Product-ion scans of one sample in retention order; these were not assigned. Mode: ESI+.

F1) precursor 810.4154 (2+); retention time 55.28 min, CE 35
Peak	Ion m/z	Abund
1	308.2483	4
2	665.8881	16
3	666.5109	11
4	679.8701	51
5	680.5355	35
6	722.3853	13
7	723.0709	12
8	727.7571	6
9	736.3920	100
10	737.0366	77
11	787.9226	15
12	788.6364	14
13	793.3360	7
14	801.7943	52
15	802.5475	11
16	994.3455	8
17	1065.4041	12
18	1066.4534	7
19	1164.4714	30
20	1165.4916	17
21	1221.4893	15
22	1222.6021	8

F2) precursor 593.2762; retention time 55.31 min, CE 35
Peak	Ion m/z	Abund
1	533.3242	100
2	534.3361	37
3	535.2836	6
4	565.3535	3

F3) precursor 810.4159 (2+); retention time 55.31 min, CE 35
Peak	Ion m/z	Abund
1	308.2649	4
2	538.1036	4
3	665.8292	12
4	666.5118	12
5	680.1229	85
6	722.6097	21
7	727.7116	4
8	736.3622	100
9	737.0057	66
10	787.8436	15
11	788.5022	12
12	793.2081	7
13	801.3946	8
14	802.0283	57
15	994.4146	7
16	1065.4004	15
17	1066.5155	8
18	1164.4408	34
19	1165.4655	17
20	1166.5508	4
21	1221.4504	15
22	1222.5122	7

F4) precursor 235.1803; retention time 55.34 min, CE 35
Peak	Ion m/z	Abund
1	86.0368	100
2	87.1157	5

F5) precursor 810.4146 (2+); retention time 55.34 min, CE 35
Peak	Ion m/z	Abund
1	456.1661	4
2	666.0646	23
3	666.9388	4
4	679.8120	52
5	680.4371	46
6	722.7606	27
7	727.7335	6
8	736.3760	100
9	737.0336	88
10	788.0403	27
11	788.9802	4
12	793.3965	8
13	794.1850	5
14	801.8260	58
15	802.4909	15
16	994.3979	8
17	1065.4131	14
18	1066.4761	8
19	1164.5344	32
20	1165.5604	17
21	1221.5093	17
22	1222.5916	8

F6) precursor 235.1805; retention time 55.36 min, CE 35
Peak	Ion m/z	Abund
1	86.1058	100
2	87.0891	6

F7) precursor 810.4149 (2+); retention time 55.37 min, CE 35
Peak	Ion m/z	Abund
1	666.0723	17
2	679.8782	38
3	680.4958	22
4	722.4200	10
5	723.1866	8
6	727.8315	5
7	736.5825	100
8	737.4705	10
9	788.2718	20
10	793.1852	4
11	793.8997	5
12	801.8472	34
13	802.5289	9
14	994.4346	5
15	1065.5476	9
16	1066.5120	4
17	1164.4795	24
18	1165.4993	13
19	1221.5398	8
20	1222.5641	6

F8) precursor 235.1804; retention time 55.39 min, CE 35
Peak	Ion m/z	Abund
1	86.0611	100
2	87.0802	6

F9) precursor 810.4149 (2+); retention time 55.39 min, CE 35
Peak	Ion m/z	Abund
1	439.0150	5
2	456.2608	6
3	666.1030	26
4	680.0571	94
5	680.8937	13
6	722.6226	26
7	736.3471	100
8	737.0173	90
9	787.9977	21
10	788.8529	8
11	793.0410	8
12	794.1088	6
13	801.8463	66
14	802.4937	21
15	994.3918	11
16	1065.4849	16
17	1066.4358	9
18	1164.4430	42
19	1165.5134	23
20	1166.5509	5
21	1221.5454	15
22	1222.4814	11

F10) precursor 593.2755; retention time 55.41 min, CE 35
Peak	Ion m/z	Abund
1	533.3336	100
2	534.3206	32
3	565.2953	3

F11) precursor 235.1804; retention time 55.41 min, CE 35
Peak	Ion m/z	Abund
1	86.0402	100
2	87.0396	7

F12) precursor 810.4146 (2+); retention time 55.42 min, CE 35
Peak	Ion m/z	Abund
1	666.0830	11
2	680.1817	54
3	722.3907	8
4	723.0426	5
5	727.6176	4
6	736.6053	100
7	737.5747	17
8	787.8035	7
9	788.5203	9
10	793.5572	5
11	801.3987	4
12	801.9991	10
13	994.4377	4
14	1065.3546	7
15	1066.4968	4
16	1164.4531	18
17	1165.4757	11
18	1166.4418	5
19	1221.5668	8
20	1222.4956	5

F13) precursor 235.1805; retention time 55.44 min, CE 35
Peak	Ion m/z	Abund
1	86.0504	100
2	87.1279	6

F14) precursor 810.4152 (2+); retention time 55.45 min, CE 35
Peak	Ion m/z	Abund
1	665.8676	7
2	666.5496	7
3	680.0341	51
4	681.0474	10
5	722.6453	14
6	723.6274	4
7	727.7062	4
8	736.5967	100
9	737.4210	16
10	738.0284	5
11	788.1348	16
12	789.0661	4
13	793.2610	7
14	801.9507	16
15	994.3734	5
16	1065.4663	10
17	1066.4333	5
18	1164.5438	21
19	1165.5100	11
20	1166.5768	4
21	1221.5282	9
22	1222.5887	6

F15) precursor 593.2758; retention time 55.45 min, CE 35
Peak	Ion m/z	Abund
1	533.3178	100
2	534.3400	68
3	535.2850	5
4	565.2628	4

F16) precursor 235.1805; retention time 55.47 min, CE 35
Peak	Ion m/z	Abund
1	86.0616	100
2	87.0765	5

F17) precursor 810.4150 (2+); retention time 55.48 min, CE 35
Peak	Ion m/z	Abund
1	665.8356	13
2	666.5416	13
3	680.0843	82
4	681.0065	19
5	722.6565	22
6	723.5865	6
7	736.3071	88
8	737.0258	100
9	737.9882	6
10	787.8561	14
11	788.4606	12
12	793.6026	12
13	801.3270	6
14	802.1126	21
15	994.4227	6
16	1065.4336	12
17	1066.4751	9
18	1164.3857	30
19	1165.5366	20
20	1166.5181	7
21	1221.4385	13
22	1222.4574	9

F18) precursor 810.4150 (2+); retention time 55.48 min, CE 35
Peak	Ion m/z	Abund
1	666.1729	19
2	666.9541	5
3	679.7946	30
4	680.5466	53
5	722.7770	20
6	728.3843	5
7	736.3387	48
8	737.0817	100
9	788.1813	20
10	788.9305	6
11	793.3934	6
12	794.1431	4
13	801.8073	39
14	802.5372	34
15	994.3770	6
16	1065.3835	9
17	1066.4670	8
18	1164.4707	23
19	1165.5288	22
20	1166.5320	6
21	1221.5259	9
22	1222.5369	9

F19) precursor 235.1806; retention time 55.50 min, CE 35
Peak	Ion m/z	Abund
1	86.0488	100
2	87.0697	6

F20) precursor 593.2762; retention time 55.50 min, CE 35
Peak	Ion m/z	Abund
1	533.3483	100
2	534.3181	32
3	565.3239	3

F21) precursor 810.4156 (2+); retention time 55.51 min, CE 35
Peak	Ion m/z	Abund
1	665.8607	6
2	666.5125	8
3	680.0372	50
4	681.0302	10
5	722.3272	6
6	723.0439	8
7	727.6669	4
8	736.6197	100
9	737.4767	12
10	738.0989	4
11	787.8182	6
12	788.4933	11
13	793.6395	6
14	801.8539	13
15	994.5114	5
16	1065.5010	8
17	1066.5104	4
18	1164.4757	18
19	1165.4922	12
20	1166.5242	4
21	1221.4550	9
22	1222.5804	5

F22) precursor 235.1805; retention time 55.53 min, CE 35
Peak	Ion m/z	Abund
1	86.0411	100
2	87.0561	6

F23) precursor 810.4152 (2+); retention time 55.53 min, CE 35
Peak	Ion m/z	Abund
1	665.9188	8
2	666.5362	7
3	680.0346	50
4	681.0525	11
5	722.4202	8
6	723.0711	8
7	727.6882	4
8	736.6366	100
9	737.5922	17
10	788.1114	14
11	789.1019	4
12	793.2634	6
13	801.7335	11
14	994.3108	4
15	1065.5503	9
16	1066.5808	4
17	1164.4932	19
18	1165.5454	12
19	1166.5081	4
20	1221.5535	8
21	1222.6433	6

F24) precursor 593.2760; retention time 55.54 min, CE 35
Peak	Ion m/z	Abund
1	461.3294	3
2	533.3076	100
3	534.3251	37
4	535.3418	4

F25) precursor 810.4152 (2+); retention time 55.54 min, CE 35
Peak	Ion m/z	Abund
1	308.2924	4
2	666.2867	18
3	667.0845	4
4	680.1678	55
5	681.0085	20
6	722.9966	19
7	736.3436	24
8	736.9701	100
9	737.9578	6
10	788.2452	18
11	789.0557	5
12	793.7633	5
13	801.5256	4
14	802.3353	61
15	1065.4390	8
16	1066.4840	8
17	1164.4651	13
18	1165.4712	23
19	1166.4415	9
20	1221.6113	7
21	1222.5464	10
22	1223.6106	5

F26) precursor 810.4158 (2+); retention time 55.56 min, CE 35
Peak	Ion m/z	Abund
1	308.1787	4
2	666.0567	15
3	667.0530	3
4	679.7938	27
5	680.5174	33
6	681.5055	4
7	722.6987	17
8	736.5930	100
9	737.6406	20
10	788.0942	13
11	789.1015	3
12	793.2897	6
13	794.2119	4
14	801.7318	13
15	994.3953	4
16	1065.4958	10
17	1066.4685	4
18	1164.4490	18
19	1165.5735	13
20	1166.4510	3
21	1221.5051	7
22	1222.5310	6

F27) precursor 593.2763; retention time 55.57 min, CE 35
Peak	Ion m/z	Abund
1	533.3246	100
2	534.3137	35
3	565.2584	3

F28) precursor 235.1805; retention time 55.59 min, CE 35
Peak	Ion m/z	Abund
1	86.0569	100
2	87.0945	7

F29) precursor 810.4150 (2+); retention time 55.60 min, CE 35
Peak	Ion m/z	Abund
1	308.2220	3
2	666.1064	12
3	679.7757	26
4	680.5535	29
5	722.3779	8
6	723.1012	9
7	727.6597	4
8	736.6279	100
9	737.6890	17
10	788.1065	15
11	793.1366	5
12	793.9614	4
13	801.7533	13
14	994.3569	3
15	1065.4539	8
16	1066.5022	5
17	1164.5146	18
18	1165.4968	12
19	1166.5100	4
20	1221.4878	8
21	1222.5217	5

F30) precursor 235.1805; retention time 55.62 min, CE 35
Peak	Ion m/z	Abund
1	86.0680	100
2	87.1265	6

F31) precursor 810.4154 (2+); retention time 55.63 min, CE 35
Peak	Ion m/z	Abund
1	666.1064	12
2	667.0049	4
3	679.8269	33
4	680.5239	27
5	681.5779	3
6	722.6187	14
7	728.0679	5
8	736.5818	100
9	737.5195	22
10	788.0336	16
11	789.0333	4
12	793.1264	5
13	801.8797	15
14	994.4256	5
15	1065.4653	8
16	1066.4487	5
17	1164.4370	21
18	1165.5205	11
19	1166.5242	4
20	1221.6735	7
21	1222.6409	5

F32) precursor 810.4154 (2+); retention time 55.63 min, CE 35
Peak	Ion m/z	Abund
1	665.8936	13
2	666.5004	6
3	667.1016	6
4	679.8687	50
5	680.5869	50
6	722.6750	20
7	727.9698	8
8	736.3531	100
9	737.0970	93
10	738.0529	9
11	788.1225	23
12	789.1819	7
13	793.6374	11
14	801.9052	58
15	994.4321	6
16	1065.4971	12
17	1066.5730	7
18	1164.4689	29
19	1165.5452	19
20	1166.5481	8
21	1221.4060	12
22	1222.5909	8

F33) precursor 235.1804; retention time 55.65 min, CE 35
Peak	Ion m/z	Abund
1	86.0535	100
2	87.1311	6

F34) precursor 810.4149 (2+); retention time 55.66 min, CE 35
Peak	Ion m/z	Abund
1	666.1118	19
2	680.0383	76
3	680.9445	15
4	722.3171	8
5	723.0432	14
6	727.7040	8
7	736.3891	100
8	737.0366	79
9	737.9482	9
10	788.0849	22
11	789.0508	6
12	793.3672	11
13	801.4028	6
14	802.0863	24
15	994.2922	7
16	1065.3950	14
17	1066.4891	8
18	1164.4692	27
19	1165.4968	15
20	1166.4792	6
21	1221.5483	14
22	1222.5696	6

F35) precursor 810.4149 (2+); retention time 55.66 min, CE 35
Peak	Ion m/z	Abund
1	665.8023	7
2	666.5980	8
3	679.8734	28
4	680.5616	28
5	681.5788	5
6	722.6240	10
7	723.5361	4
8	736.5944	100
9	737.5640	16
10	787.7991	9
11	788.5980	10
12	793.4971	7
13	801.8362	24
14	802.5099	6
15	994.5192	5
16	1065.4912	8
17	1066.4890	4
18	1164.4670	20
19	1165.5128	10
20	1166.5845	4
21	1221.6753	5
22	1222.5679	5

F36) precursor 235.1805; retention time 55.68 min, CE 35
Peak	Ion m/z	Abund
1	86.0769	100
2	87.0847	7

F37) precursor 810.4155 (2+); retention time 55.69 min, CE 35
Peak	Ion m/z	Abund
1	555.2743	4
2	666.0949	23
3	680.0502	90
4	681.0640	16
5	722.6266	22
6	727.9661	5
7	736.3759	100
8	737.0363	87
9	737.9811	5
10	788.0916	22
11	789.1038	5
12	793.1441	10
13	801.3256	5
14	801.9711	23
15	994.3876	7
16	1065.3977	13
17	1066.4783	9
18	1164.4843	32
19	1165.5106	16
20	1166.4814	5
21	1221.4819	14
22	1222.5806	7

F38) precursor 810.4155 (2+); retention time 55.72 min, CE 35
Peak	Ion m/z	Abund
1	666.1414	23
2	679.8757	62
3	680.6475	37
4	681.4785	6
5	722.4008	15
6	723.1591	13
7	728.0389	7
8	736.3973	100
9	737.0810	92
10	788.1208	24
11	789.1215	8
12	793.4443	5
13	794.2451	6
14	801.8763	28
15	994.3633	6
16	1065.4442	14
17	1066.4976	8
18	1164.5183	31
19	1165.5558	20
20	1166.4839	6
21	1221.5815	15
22	1222.5916	8

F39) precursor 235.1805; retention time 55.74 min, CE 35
Peak	Ion m/z	Abund
1	86.0412	100
2	87.0768	6

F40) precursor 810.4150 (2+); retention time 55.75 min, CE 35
Peak	Ion m/z	Abund
1	665.9626	10
2	666.6992	7
3	680.0473	50
4	681.0570	11
5	722.4598	9
6	723.1183	7
7	736.5999	100
8	737.5370	21
9	788.0666	13
10	789.0770	4
11	793.1513	6
12	794.0380	3
13	801.7913	13
14	994.3417	4
15	1065.4343	9
16	1066.4792	4
17	1164.4729	18
18	1165.4984	12
19	1166.5051	4
20	1221.4950	6
21	1222.4983	6

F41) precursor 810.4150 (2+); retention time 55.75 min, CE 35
Peak	Ion m/z	Abund
1	665.7932	6
2	666.5733	8
3	679.8331	26
4	680.6355	33
5	722.6639	13
6	723.6079	3
7	736.5926	100
8	737.5692	19
9	787.7655	8
10	788.5358	10
11	793.1887	6
12	794.0750	4
13	801.9344	30
14	994.4335	4
15	1065.4092	7
16	1066.4961	6
17	1164.3939	18
18	1165.4408	10
19	1166.5566	4
20	1221.4719	7
21	1222.5334	5

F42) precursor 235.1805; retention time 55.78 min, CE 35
Peak	Ion m/z	Abund
1	86.0328	100
2	87.0635	6

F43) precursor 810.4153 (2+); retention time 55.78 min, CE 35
Peak	Ion m/z	Abund
1	308.1165	5
2	665.7983	8
3	666.4557	16
4	679.8583	52
5	680.6588	49
6	722.5726	21
7	727.7755	6
8	736.3406	100
9	737.1447	93
10	787.8028	13
11	788.6838	19
12	793.1089	8
13	794.1031	6
14	801.7676	18
15	994.3938	7
16	1065.4028	12
17	1066.4446	8
18	1164.4250	29
19	1165.5083	20
20	1166.4863	7
21	1221.4131	11
22	1222.5300	7

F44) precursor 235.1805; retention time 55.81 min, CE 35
Peak	Ion m/z	Abund
1	86.0477	100
2	87.1252	6

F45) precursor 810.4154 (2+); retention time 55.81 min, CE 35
Peak	Ion m/z	Abund
1	666.0416	21
2	667.0198	5
3	679.8114	48
4	680.4700	50
5	681.4160	7
6	722.6206	22
7	723.5709	6
8	727.5864	5
9	736.2933	84
10	737.1151	100
11	787.8080	17
12	788.6363	15
13	793.1881	10
14	801.7294	19
15	994.4576	9
16	1065.4557	12
17	1066.4490	8
18	1164.4252	30
19	1165.5031	16
20	1166.5027	7
21	1221.5420	13
22	1222.5785	8

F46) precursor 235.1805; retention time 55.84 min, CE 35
Peak	Ion m/z	Abund
1	86.0617	100
2	87.0728	6

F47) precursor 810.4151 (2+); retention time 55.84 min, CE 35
Peak	Ion m/z	Abund
1	666.0651	15
2	667.0217	3
3	680.0697	46
4	680.9372	7
5	722.3749	8
6	723.0792	7
7	736.5698	100
8	737.5427	18
9	788.0457	16
10	789.1601	3
11	793.2723	6
12	794.0887	3
13	801.7277	10
14	994.3472	4
15	1065.4331	7
16	1066.4165	4
17	1164.4889	20
18	1165.4832	10
19	1166.4901	3
20	1221.6517	8
21	1222.6519	4

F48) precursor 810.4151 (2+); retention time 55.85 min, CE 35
Peak	Ion m/z	Abund
1	308.2113	4
2	666.1552	21
3	666.9963	4
4	679.8347	33
5	680.5096	53
6	722.7488	22
7	736.3478	62
8	737.0298	100
9	788.1769	21
10	788.9918	5
11	793.2880	6
12	794.1555	4
13	801.8589	51
14	802.5652	26
15	994.4326	6
16	1065.3730	11
17	1066.4355	7
18	1164.4323	26
19	1165.4788	21
20	1166.5173	6
21	1221.4908	10
22	1222.5146	9

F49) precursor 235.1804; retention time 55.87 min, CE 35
Peak	Ion m/z	Abund
1	86.0645	100
2	87.1517	6

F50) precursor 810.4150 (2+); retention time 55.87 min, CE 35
Peak	Ion m/z	Abund
1	666.1263	13
2	667.1139	3
3	680.0518	52
4	681.0656	12
5	722.3665	7
6	723.1053	9
7	728.0107	5
8	736.5681	100
9	737.5470	20
10	788.3821	18
11	793.5906	5
12	801.8283	15
13	994.3331	4
14	1065.4399	7
15	1066.4746	4
16	1164.5200	18
17	1165.5669	9
18	1166.5327	3
19	1221.5354	7
20	1222.5219	5

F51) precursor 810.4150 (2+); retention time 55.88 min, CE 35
Peak	Ion m/z	Abund
1	665.8533	11
2	666.5853	15
3	680.1640	87
4	681.0434	13
5	722.6871	19
6	723.5319	4
7	736.3848	76
8	737.0607	100
9	788.1783	26
10	788.9786	5
11	793.3892	7
12	794.1231	5
13	801.4445	8
14	802.1486	86
15	994.4578	7
16	1065.4280	14
17	1066.4631	8
18	1164.4489	27
19	1165.4908	23
20	1166.5332	7
21	1221.5125	11
22	1222.5509	10

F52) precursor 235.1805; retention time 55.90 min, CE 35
Peak	Ion m/z	Abund
1	86.0329	100
2	87.1276	5

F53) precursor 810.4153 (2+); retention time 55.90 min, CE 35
Peak	Ion m/z	Abund
1	666.1318	13
2	680.0657	55
3	681.1258	10
4	722.6436	14
5	727.6602	4
6	736.6038	100
7	737.5390	20
8	788.0576	17
9	792.7985	3
10	793.4073	4
11	794.0533	3
12	801.7656	13
13	994.4104	5
14	1065.4126	9
15	1066.4520	4
16	1164.4944	19
17	1165.4268	11
18	1166.4729	4
19	1221.5552	8
20	1222.4910	6

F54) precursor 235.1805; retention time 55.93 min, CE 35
Peak	Ion m/z	Abund
1	86.0339	100
2	87.1288	6

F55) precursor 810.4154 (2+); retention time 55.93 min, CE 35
Peak	Ion m/z	Abund
1	665.7864	7
2	666.4238	7
3	680.0923	49
4	681.0336	9
5	722.6251	12
6	727.7450	4
7	736.5967	100
8	737.6127	17
9	788.0551	15
10	789.0441	4
11	793.1704	5
12	794.0942	5
13	801.8762	15
14	994.4004	4
15	1065.4487	8
16	1066.4170	3
17	1164.4697	20
18	1165.5104	9
19	1166.4452	4
20	1221.5334	6
21	1222.4982	5

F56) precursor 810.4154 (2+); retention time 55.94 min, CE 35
Peak	Ion m/z	Abund
1	666.1606	21
2	667.0387	4
3	679.8881	36
4	680.5397	53
5	722.6783	17
6	723.5126	4
7	736.3193	53
8	737.0392	100
9	787.8336	9
10	788.5466	15
11	793.8302	9
12	801.8408	49
13	802.5389	34
14	994.2816	5
15	995.4023	5
16	1065.4531	10
17	1066.4365	8
18	1164.5443	22
19	1165.4956	19
20	1166.4548	6
21	1221.4523	10
22	1222.4609	10

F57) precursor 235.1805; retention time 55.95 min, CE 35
Peak	Ion m/z	Abund
1	86.0622	100
2	87.0948	6

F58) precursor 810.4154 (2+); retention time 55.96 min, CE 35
Peak	Ion m/z	Abund
1	308.2469	6
2	665.8093	13
3	666.5789	12
4	680.0984	82
5	681.1851	15
6	722.5767	23
7	728.1276	5
8	736.3524	98
9	737.1472	100
10	787.7826	10
11	788.4370	19
12	793.6479	10
13	801.4146	5
14	802.1326	19
15	994.4531	6
16	1065.4244	14
17	1066.5713	8
18	1164.4541	35
19	1165.5149	22
20	1166.6370	9
21	1221.5314	14
22	1222.6024	13

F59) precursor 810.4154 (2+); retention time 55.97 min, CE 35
Peak	Ion m/z	Abund
1	666.2325	16
2	680.1713	60
3	680.9636	14
4	722.6999	13
5	723.4066	4
6	728.1755	4
7	736.6993	100
8	737.4653	25
9	788.2734	17
10	788.9954	6
11	793.1839	4
12	794.0438	7
13	801.8282	28
14	802.4791	38
15	994.3786	5
16	1065.4066	8
17	1066.3929	7
18	1164.4050	16
19	1165.4434	20
20	1166.5336	5
21	1221.5723	6
22	1222.5400	8

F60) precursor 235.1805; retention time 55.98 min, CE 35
Peak	Ion m/z	Abund
1	86.0839	100
2	87.0723	5

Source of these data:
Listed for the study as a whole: Jatropha curcas, blank sample
Acquired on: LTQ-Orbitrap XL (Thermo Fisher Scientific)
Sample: organism: Jatropha curcas; isolate: KDRI2022_SE15_JC0002; dev stage: stage 2; tissue: fruit
Study: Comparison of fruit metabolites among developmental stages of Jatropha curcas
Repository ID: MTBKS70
